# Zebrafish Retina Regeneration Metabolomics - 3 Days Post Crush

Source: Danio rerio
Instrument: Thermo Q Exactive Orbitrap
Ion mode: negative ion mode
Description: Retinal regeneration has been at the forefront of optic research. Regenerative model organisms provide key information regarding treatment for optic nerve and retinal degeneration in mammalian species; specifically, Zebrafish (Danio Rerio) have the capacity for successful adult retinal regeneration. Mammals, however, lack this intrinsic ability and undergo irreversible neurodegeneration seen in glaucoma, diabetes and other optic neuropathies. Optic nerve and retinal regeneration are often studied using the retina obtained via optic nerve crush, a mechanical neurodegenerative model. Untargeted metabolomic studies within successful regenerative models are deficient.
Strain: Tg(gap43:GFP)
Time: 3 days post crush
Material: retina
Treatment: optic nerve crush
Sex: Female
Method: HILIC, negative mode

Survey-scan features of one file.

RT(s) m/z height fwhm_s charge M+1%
18 207.114 3.2e4 19 - -
18 294.889 3.0e4 8 - -
19 264.951 5.8e4 83 - -
19 119.024 4.6e4 17 - -
19 393.102 4.0e4 22 - -
19 90.009 3.5e4 9 - -
22 175.087 5.8e4 10 - -
22 130.058 4.6e4 20 - -
22 149.060 4.2e4 5 - -
22 107.035 3.3e4 8 - -
24 239.129 9.9e4 108 - -
24 141.020 7.1e4 10 - -
24 133.016 4.2e4 6 - -
24 98.955 3.7e4 10 - -
27 161.935 5.6e4 15 - -
28 164.839 6.8e4 35 - -
28 253.145 3.8e4 8 - -
29 351.135 6.6e4 66 - -
29 465.010 4.4e4 9 - -
29 126.019 4.2e4 12 - -
29 119.985 3.6e4 26 - -
30 277.185 1.3e5 91 - -
30 235.122 5.7e4 25 - -
30 293.892 5.5e4 119 - -
30 221.122 5.5e4 64 - -
30 112.039 4.3e4 15 - -
30 170.090 4.3e4 21 - -
30 101.923 4.2e4 13 - -
30 145.076 4.0e4 10 - -
30 176.127 3.9e4 7 - -
30 153.030 2.9e4 13 - -
31 328.169 1.1e5 94 - -
31 174.954 4.9e4 15 - -
31 105.045 4.5e4 24 - -
31 134.080 3.9e4 32 - -
31 211.000 3.5e4 6 - -
31 215.017 3.5e4 8 - -
32 147.029 1.8e5 7 - -
32 463.013 5.2e4 21 - -
32 530.467 4.8e4 10 - -
